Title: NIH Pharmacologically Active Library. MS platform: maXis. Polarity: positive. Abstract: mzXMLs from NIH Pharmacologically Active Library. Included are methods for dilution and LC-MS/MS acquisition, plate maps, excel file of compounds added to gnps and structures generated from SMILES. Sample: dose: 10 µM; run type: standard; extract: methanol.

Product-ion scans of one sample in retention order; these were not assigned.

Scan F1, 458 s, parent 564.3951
166.119 28
174.074 30
206.022 28
207.195 28
212.127 32
228.272 27
238.072 28
241.125 26
258.132 57
275.120 27
280.107 28
324.258 27
328.288 31
350.151 29
370.261 58
392.236 61
400.140 26
416.236 30
452.260 27
482.383 50
504.369 100
505.359 51
523.391 37
525.310 81
526.312 50
551.362 26
561.386 27
562.498 26

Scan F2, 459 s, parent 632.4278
114.095 62
119.091 52
123.877 51
141.060 66
147.080 55
161.102 60
178.110 61
192.102 51
201.123 62
206.122 52
216.101 100
216.139 87
233.073 58
253.133 56
262.139 52
266.136 53
277.160 52
293.168 61
308.150 82
336.277 62
344.209 52
415.088 52
460.254 52
518.269 53
572.388 82
629.424 53
630.404 70
630.723 57

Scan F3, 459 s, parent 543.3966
129.947 61
134.092 64
151.146 64
179.065 69
185.074 81
197.091 84
198.112 63
207.067 70
216.912 61
225.068 73
231.113 60
234.118 61
240.130 100
261.256 63
283.237 63
306.172 63
311.299 64
331.233 70
370.271 64
389.943 66
419.238 99
431.234 61
434.237 66
478.501 79
482.396 60
486.312 73
541.226 60
541.444 90

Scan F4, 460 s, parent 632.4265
145.988 35
150.095 32
169.098 32
174.138 34
189.088 32
205.160 32
208.118 37
226.900 39
246.105 53
261.117 32
278.129 41
293.168 100
293.198 33
294.176 35
308.145 40
311.885 32
319.994 35
348.136 34
356.827 38
386.817 37
451.322 34
460.264 32
490.323 32
571.358 32
572.398 92
573.391 59
576.375 36
629.392 57

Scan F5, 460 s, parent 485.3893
95.083 74
132.991 48
150.095 44
151.153 81
184.885 51
185.045 48
199.152 52
231.143 45
265.146 48
277.200 56
279.980 45
280.134 56
325.320 60
359.313 64
362.110 58
368.187 56
368.298 42
370.225 75
404.144 42
416.297 47
421.176 71
438.422 49
446.805 60
461.942 44
469.453 42
480.292 42
483.332 51
483.369 100

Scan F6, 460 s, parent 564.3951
105.073 50
128.073 47
156.064 60
211.066 48
229.154 45
232.176 44
252.889 49
258.109 52
258.134 74
259.129 55
280.784 43
352.244 68
370.256 92
392.246 62
393.239 44
395.251 51
408.424 44
428.227 62
451.229 52
472.364 46
483.379 48
504.369 100
505.358 45
506.348 50
508.370 47
511.251 45
562.327 44
562.424 45

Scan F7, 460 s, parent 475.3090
45.933 24
95.083 25
133.103 26
155.198 21
168.152 20
172.111 22
175.011 19
175.029 19
184.893 20
194.093 23
205.206 20
222.995 19
233.032 21
235.054 20
245.228 22
251.048 100
252.051 20
291.111 19
303.167 24
307.111 50
327.128 21
331.216 20
346.063 19
346.782 20
394.357 24
437.290 25
472.953 23
473.360 41

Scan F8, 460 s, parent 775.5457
64.916 55
107.066 66
151.067 75
159.086 81
177.028 57
184.895 70
194.015 60
216.926 100
218.154 62
260.051 66
301.883 62
302.198 57
303.871 64
312.828 65
370.831 55
417.357 77
421.724 75
426.211 55
466.814 77
496.251 57
519.283 56
541.990 57
589.730 88
599.466 55
713.466 58
772.488 81
773.502 79
773.580 56

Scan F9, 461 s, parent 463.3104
107.974 24
109.924 21
115.926 17
120.088 20
129.011 16
159.052 17
163.152 17
165.072 20
181.046 12
184.880 12
206.991 21
215.890 14
225.113 12
229.051 13
236.086 22
242.097 12
284.296 17
289.207 12
351.172 40
352.199 17
387.126 13
407.222 16
408.243 17
421.221 13
421.249 15
444.460 14
461.291 12
463.306 100

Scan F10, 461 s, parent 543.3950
122.105 54
136.919 69
162.139 65
165.005 63
169.077 70
180.121 69
181.084 68
184.889 77
197.158 62
231.058 62
247.236 58
294.224 58
299.298 83
314.216 58
333.207 69
337.122 62
341.156 61
384.862 59
424.675 72
433.261 62
434.249 100
441.277 65
463.277 68
486.329 69
505.417 72
506.303 58
515.968 58
541.429 65

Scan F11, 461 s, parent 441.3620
72.979 60
109.062 56
124.896 59
126.058 59
137.126 66
145.102 75
154.967 79
163.040 57
170.098 72
171.070 59
174.001 63
181.042 100
183.060 68
187.092 63
189.043 62
203.110 68
203.178 59
217.095 63
221.224 69
223.153 54
245.178 65
249.133 66
250.130 62
250.161 71
262.895 69
265.996 68
438.272 75
439.314 62

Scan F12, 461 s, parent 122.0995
106.068 83
107.073 100
107.941 18
122.096 26

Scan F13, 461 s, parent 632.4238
65.035 50
88.980 50
142.938 61
158.967 49
162.126 49
171.102 55
175.074 45
183.068 51
188.062 54
189.123 46
197.124 46
207.033 46
208.038 50
216.141 47
225.035 49
246.106 53
251.088 100
302.045 47
309.160 51
359.033 51
522.280 48
570.368 48
575.338 51
590.436 51
604.465 47
628.740 52
629.411 86
630.623 46

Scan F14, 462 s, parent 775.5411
123.942 18
162.905 18
186.121 19
215.066 18
279.162 21
327.186 22
336.229 19
339.408 20
393.243 21
397.263 20
423.208 20
440.220 19
447.301 19
467.308 22
495.214 20
532.321 19
581.230 25
607.346 19
617.596 18
663.446 21
664.415 18
670.379 20
693.984 20
720.393 18
759.193 25
772.488 24
773.014 19
775.533 100

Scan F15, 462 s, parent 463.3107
100.077 26
119.089 25
133.103 24
135.117 32
137.119 28
161.129 25
162.088 31
163.055 22
169.002 23
175.147 25
183.095 25
184.104 27
184.889 25
185.037 25
188.106 28
194.023 28
200.013 23
200.100 24
245.085 24
342.274 28
345.145 33
351.176 49
353.197 27
423.290 24
425.277 26
460.321 31
461.372 28
463.306 100

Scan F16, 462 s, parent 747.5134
129.071 26
156.094 20
177.092 44
187.073 42
205.083 31
206.091 21
211.109 23
223.095 64
233.080 68
244.134 25
251.093 100
252.087 33
269.100 86
270.102 24
272.130 20
303.122 23
308.147 21
403.210 42
515.337 36
569.861 24
573.405 24
575.357 24
684.515 24
688.421 30
688.487 34
744.534 46
745.474 20
745.533 23

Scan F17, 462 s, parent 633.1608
162.103 34
174.129 34
175.113 32
175.959 31
197.090 32
202.092 32
207.034 34
220.139 35
221.085 30
224.066 35
226.950 29
235.142 29
238.136 36
264.162 32
267.273 30
281.047 39
301.062 30
329.078 29
343.730 29
355.081 34
357.073 29
361.390 29
497.372 29
518.281 32
574.388 32
580.007 32
631.388 100
631.460 46

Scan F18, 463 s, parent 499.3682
84.865 47
108.867 40
125.123 37
137.131 49
161.137 50
174.826 46
184.888 100
209.078 57
216.106 40
225.149 43
228.202 66
263.228 39
276.071 42
338.792 51
363.227 51
375.721 40
386.225 41
391.198 50
410.276 44
425.352 48
441.185 56
442.214 50
443.227 37
459.318 78
460.317 38
480.426 51
481.359 54
496.336 50

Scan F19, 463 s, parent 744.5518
131.088 19
137.861 19
137.908 18
177.095 19
187.074 34
205.086 68
233.079 57
251.093 62
252.079 25
269.103 100
270.110 43
291.094 19
307.165 18
348.143 20
408.242 18
463.239 26
515.337 45
572.381 23
577.381 20
635.363 20
683.490 18
684.508 59
685.522 23
687.476 37
701.430 24
714.514 19
742.500 33
742.543 22

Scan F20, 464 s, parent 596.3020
121.098 54
123.092 47
140.012 52
150.132 54
163.139 46
193.143 51
198.874 47
207.060 53
238.106 47
256.159 52
340.344 47
346.789 78
411.301 62
441.210 67
441.248 47
476.295 54
497.270 86
498.289 64
499.261 54
523.254 55
535.771 53
551.053 48
552.479 55
563.338 53
564.014 60
571.173 56
576.480 49
593.369 100

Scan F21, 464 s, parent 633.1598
98.870 22
124.088 16
154.007 17
156.037 17
161.134 15
178.900 15
209.049 19
220.142 15
221.121 16
223.995 23
224.090 19
248.123 35
253.164 16
278.148 19
285.038 16
293.171 57
294.200 15
318.091 16
327.193 16
334.163 19
380.194 17
392.202 17
493.903 16
567.351 16
629.898 17
630.390 24
631.432 20
633.154 100

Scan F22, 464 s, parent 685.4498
108.083 75
137.086 72
137.103 80
144.080 71
155.074 82
172.160 100
184.902 84
211.094 72
223.060 67
239.056 85
241.066 71
244.154 75
260.163 72
299.935 64
316.082 72
316.185 67
341.127 84
386.996 71
389.224 69
404.768 87
444.851 75
463.311 75
523.450 75
552.362 84
577.381 66
655.300 69
683.409 74
683.460 97

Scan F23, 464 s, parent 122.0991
87.061 28
93.053 15
106.069 95
107.074 100
107.854 22
107.972 20
108.079 34

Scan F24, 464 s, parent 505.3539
119.085 60
149.019 66
161.016 55
165.054 63
172.111 84
184.886 61
186.216 67
221.885 66
245.952 63
252.066 76
260.150 70
297.806 73
310.284 78
330.267 90
336.182 55
339.166 61
340.153 76
347.382 57
357.443 57
358.208 75
392.221 55
393.225 100
394.234 69
411.030 72
421.196 69
429.421 66
473.397 66
503.347 72

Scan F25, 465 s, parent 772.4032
50.933 2
67.099 3
134.057 3
166.060 3
180.044 3
231.051 3
238.976 2
243.278 3
254.129 9
255.115 5
261.188 2
267.105 6
280.103 4
281.115 8
281.955 3
282.124 85
283.130 32
284.133 4
299.080 3
314.096 100
315.100 21
316.091 10
317.114 2
323.091 2
347.783 2
391.280 3
566.226 3
614.065 3

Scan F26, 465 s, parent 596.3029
119.091 98
134.097 75
134.148 77
172.179 77
180.012 69
197.026 81
201.042 59
217.196 56
238.094 63
259.124 86
282.147 70
286.155 56
307.996 77
319.335 63
340.359 75
358.208 61
375.282 75
377.058 59
422.419 64
428.956 56
441.187 56
441.217 63
442.219 72
495.298 56
497.281 100
554.976 67
561.314 58
572.950 78

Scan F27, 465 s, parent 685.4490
89.119 57
168.005 93
173.073 81
213.048 52
231.086 72
239.084 88
259.143 60
265.960 63
281.184 73
299.147 55
313.166 58
324.997 58
332.068 63
341.197 61
372.239 58
374.011 57
383.123 57
418.790 70
439.945 72
450.147 73
513.413 66
519.261 100
556.327 54
583.079 55
583.373 66
583.454 55
603.170 54
683.461 60

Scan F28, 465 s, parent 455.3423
109.100 89
114.093 74
145.105 100
182.004 96
184.892 70
188.144 74
190.022 83
196.108 77
200.977 72
204.946 87
205.043 87
206.056 98
224.078 98
229.923 79
254.153 87
301.123 75
344.059 74
352.214 98
371.172 75
372.035 72
375.036 77
390.052 74
391.001 74
392.064 77
409.334 75
413.289 72
432.305 81
443.928 70

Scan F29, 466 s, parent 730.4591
133.101 33
173.062 30
174.130 33
177.850 30
191.071 35
191.110 30
194.112 34
205.188 30
214.148 29
223.745 30
233.160 33
283.153 37
306.169 55
318.167 57
328.154 29
346.161 48
347.198 29
438.752 30
554.346 39
612.508 32
670.424 60
671.429 38
677.448 32
685.444 36
686.418 39
726.545 30
728.496 93
730.456 100

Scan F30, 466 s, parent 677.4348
76.086 36
129.987 27
158.989 38
226.142 33
235.103 36
242.109 29
261.080 47
287.166 31
329.090 28
349.266 33
387.279 31
526.337 38
547.297 43
559.236 28
565.300 54
566.318 29
567.326 34
594.394 29
617.395 52
629.165 32
652.430 30
654.903 34
665.422 28
673.914 38
674.409 32
674.457 51
675.463 51
677.428 100

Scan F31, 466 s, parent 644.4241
121.102 59
122.112 53
136.079 60
146.099 56
173.081 48
175.079 54
176.139 53
228.138 73
234.152 62
256.138 98
259.150 58
274.147 94
299.137 53
321.173 53
348.177 58
373.238 48
391.204 79
472.183 51
472.275 67
474.273 76
479.245 54
535.304 64
585.398 99
586.453 52
587.405 57
588.426 52
642.418 58
644.415 100

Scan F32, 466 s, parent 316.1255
99.001 29
105.044 76
106.047 28
107.051 49
115.060 67
119.083 100
120.090 33
123.082 73
126.010 43
128.011 49
129.081 32
154.015 59
155.022 38
156.011 35
158.100 29
167.034 32
168.083 36
201.988 29
209.110 31
245.185 30
256.060 30
259.193 28
260.062 59
261.069 60
262.056 63
264.114 29
301.235 49
301.278 29

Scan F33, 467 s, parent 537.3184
129.978 20
144.086 22
154.900 18
156.961 24
181.126 20
198.140 20
236.130 21
238.137 25
254.242 18
266.120 19
268.870 27
282.276 21
283.033 22
292.122 21
296.023 18
307.784 28
329.090 22
330.246 23
331.097 19
450.287 25
461.472 21
463.179 18
497.279 24
498.299 24
508.788 20
534.193 20
534.340 22
537.311 100

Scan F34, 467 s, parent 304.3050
90.906 22
91.061 35
100.101 44
115.040 30
116.051 54
135.060 29
144.045 100
145.050 29
158.057 38
162.076 27
176.031 72
193.959 32
194.969 37
195.969 35
196.966 22
204.955 37
207.961 25
212.240 87
222.966 64
223.953 27
224.963 37
259.143 27
260.989 40
272.794 33
273.140 31
290.156 27
301.880 42
301.935 25

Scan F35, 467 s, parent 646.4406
131.088 29
138.077 24
158.960 28
162.147 30
183.115 26
201.149 29
202.096 21
216.947 23
223.094 23
234.141 24
241.115 21
252.867 22
262.150 35
275.146 20
280.154 42
320.148 45
338.160 26
340.205 20
362.151 20
388.275 22
412.279 25
454.852 22
472.270 21
473.265 21
585.401 35
587.410 26
644.412 96
646.433 100

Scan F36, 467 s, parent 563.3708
106.078 34
121.067 28
141.096 27
151.074 34
155.183 29
178.940 30
179.068 49
181.119 51
184.888 28
197.080 100
220.932 29
239.095 26
242.847 26
255.224 39
263.064 32
279.092 32
346.019 30
360.026 27
363.179 26
389.036 33
448.266 92
449.262 26
504.354 29
544.495 30
546.345 28
560.388 43
561.400 31
561.418 34

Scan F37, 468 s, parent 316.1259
57.945 41
74.927 37
90.035 46
105.072 41
107.049 37
114.097 40
121.069 41
126.013 39
154.019 60
187.109 43
196.078 38
197.085 100
203.073 38
218.745 38
220.107 52
232.069 48
238.100 64
238.125 39
257.183 50
260.054 67
260.205 45
261.055 40
262.054 77
275.051 39
298.201 39
300.092 50
300.234 51
301.093 38

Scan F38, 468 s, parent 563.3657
151.074 37
151.139 15
153.088 21
170.912 16
179.072 70
181.122 15
184.887 17
190.137 14
197.081 78
198.091 16
199.092 14
239.089 15
279.079 22
337.176 17
388.997 16
391.193 19
392.219 20
405.221 14
448.263 16
451.231 16
453.265 14
492.300 15
503.336 37
504.336 22
559.816 16
560.398 41
561.394 33
563.361 100

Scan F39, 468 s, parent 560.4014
95.051 15
127.075 15
133.066 23
151.077 42
163.974 14
176.140 13
179.071 58
181.063 13
197.079 40
198.082 14
239.093 19
333.139 14
336.137 16
391.001 15
391.213 21
409.117 13
446.258 38
447.257 16
448.267 48
449.270 21
451.222 26
451.690 13
454.317 14
503.329 25
503.339 14
557.456 14
558.383 100
560.395 91

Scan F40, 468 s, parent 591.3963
60.028 20
121.109 27
135.998 25
137.091 26
151.153 28
178.068 30
184.888 20
249.115 23
287.271 26
306.333 20
346.805 20
367.146 21
423.188 23
443.270 22
445.796 23
451.234 23
452.782 24
478.270 26
479.263 100
480.259 27
481.280 25
503.324 24
518.284 23
535.339 21
538.359 33
573.312 23
589.378 40
589.425 47

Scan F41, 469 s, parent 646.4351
132.104 36
161.097 65
185.891 45
201.123 39
202.158 40
204.192 44
205.086 66
223.093 90
224.093 40
228.138 40
260.896 39
280.150 61
292.153 39
316.267 37
411.112 40
414.257 49
450.841 46
532.282 57
584.387 86
584.394 52
588.402 37
589.376 64
642.925 86
643.393 37
643.494 45
644.081 38
644.416 97
646.431 100

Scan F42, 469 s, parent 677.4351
119.072 29
189.103 32
192.077 28
204.104 33
247.118 26
251.098 26
279.077 81
297.099 27
299.175 34
315.047 26
368.791 27
393.149 33
401.284 27
444.839 35
450.205 32
466.672 31
495.268 38
502.233 29
505.280 100
547.299 29
561.345 31
567.298 26
603.405 26
607.374 27
617.392 71
618.408 36
659.853 27
675.704 39

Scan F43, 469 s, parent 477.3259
107.086 12
125.062 25
129.987 15
153.054 100
154.055 19
165.153 14
193.054 12
217.120 15
219.116 14
234.188 13
251.054 13
253.064 39
257.042 18
301.084 12
313.300 16
326.182 12
337.377 13
365.194 67
366.192 21
366.230 17
389.271 16
395.429 15
418.306 12
419.294 13
435.535 12
437.293 15
475.333 22
475.397 13

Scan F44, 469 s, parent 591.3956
136.110 45
150.095 34
166.091 42
184.886 37
206.937 35
207.060 34
218.986 43
237.130 42
256.889 35
260.889 34
271.120 34
311.056 49
312.212 34
317.240 46
349.119 40
363.159 33
367.137 34
368.149 36
397.938 46
405.184 34
417.276 45
454.168 39
479.260 100
479.303 34
517.317 41
545.405 35
582.104 34
589.407 57

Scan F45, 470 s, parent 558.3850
79.951 20
122.973 19
123.081 20
138.116 21
161.054 21
179.076 32
181.119 26
181.128 19
181.138 25
190.846 18
232.143 21
234.113 23
236.127 42
255.147 18
326.096 22
336.147 60
337.156 23
357.090 22
372.179 25
373.091 28
384.245 18
446.251 100
447.265 20
448.269 36
449.268 30
454.409 19
476.795 18
558.382 69

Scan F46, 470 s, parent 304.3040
91.058 38
98.013 16
107.070 17
115.042 30
116.048 27
117.050 16
133.099 16
144.046 68
148.047 17
176.036 19
178.780 16
187.196 16
188.918 16
193.956 23
194.968 30
195.957 25
196.963 37
208.943 17
209.959 38
210.942 17
211.135 20
212.238 58
222.961 79
224.962 100
237.949 24
259.165 19
287.218 26
301.880 28

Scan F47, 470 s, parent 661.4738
120.979 21
177.123 22
178.121 21
179.070 43
189.055 20
197.081 38
225.078 37
264.162 23
265.061 23
315.067 20
327.087 20
332.187 19
353.208 28
377.189 23
378.172 20
383.136 21
418.326 24
437.221 41
549.342 100
550.348 33
552.344 20
600.453 26
601.442 60
602.412 20
602.464 33
603.390 23
608.385 25
659.442 41

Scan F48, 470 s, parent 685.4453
115.086 39
151.082 50
171.117 40
182.084 46
211.992 49
265.153 41
287.129 36
299.064 43
302.260 36
342.087 38
345.156 36
349.195 46
355.062 46
362.166 37
397.148 43
406.789 44
420.314 41
431.288 43
482.204 39
496.247 41
497.258 37
505.981 41
557.266 36
578.910 48
588.421 36
609.418 38
681.411 37
683.433 100

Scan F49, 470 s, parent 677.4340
117.097 52
133.085 40
183.015 40
189.090 48
191.135 39
205.083 40
207.107 47
216.979 43
247.061 38
313.208 43
389.114 37
393.144 46
435.199 37
460.762 41
495.803 46
503.236 38
505.280 87
521.203 38
547.292 60
565.302 51
583.416 50
605.440 38
607.395 41
617.395 100
622.448 39
634.177 44
658.738 50
675.465 72

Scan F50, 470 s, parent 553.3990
82.963 16
137.135 18
141.962 18
151.080 19
186.127 20
187.062 17
199.096 17
208.135 21
216.101 23
216.200 18
234.108 21
235.113 21
236.132 28
285.001 18
313.178 100
313.296 19
343.137 20
348.191 19
395.235 24
411.309 18
446.266 20
485.369 22
537.477 18
550.602 18
550.644 24
551.354 27
551.415 18
551.627 33

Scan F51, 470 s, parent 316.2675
84.000 12
105.076 13
112.109 12
116.989 13
141.020 10
148.117 9
154.066 12
159.117 18
169.844 14
174.093 9
175.100 15
186.100 10
196.075 12
197.082 11
202.127 12
214.116 13
230.155 31
240.170 11
256.035 9
262.062 14
272.193 13
286.221 30
300.232 100
301.234 17
302.244 17
303.247 9
305.194 12
316.265 99
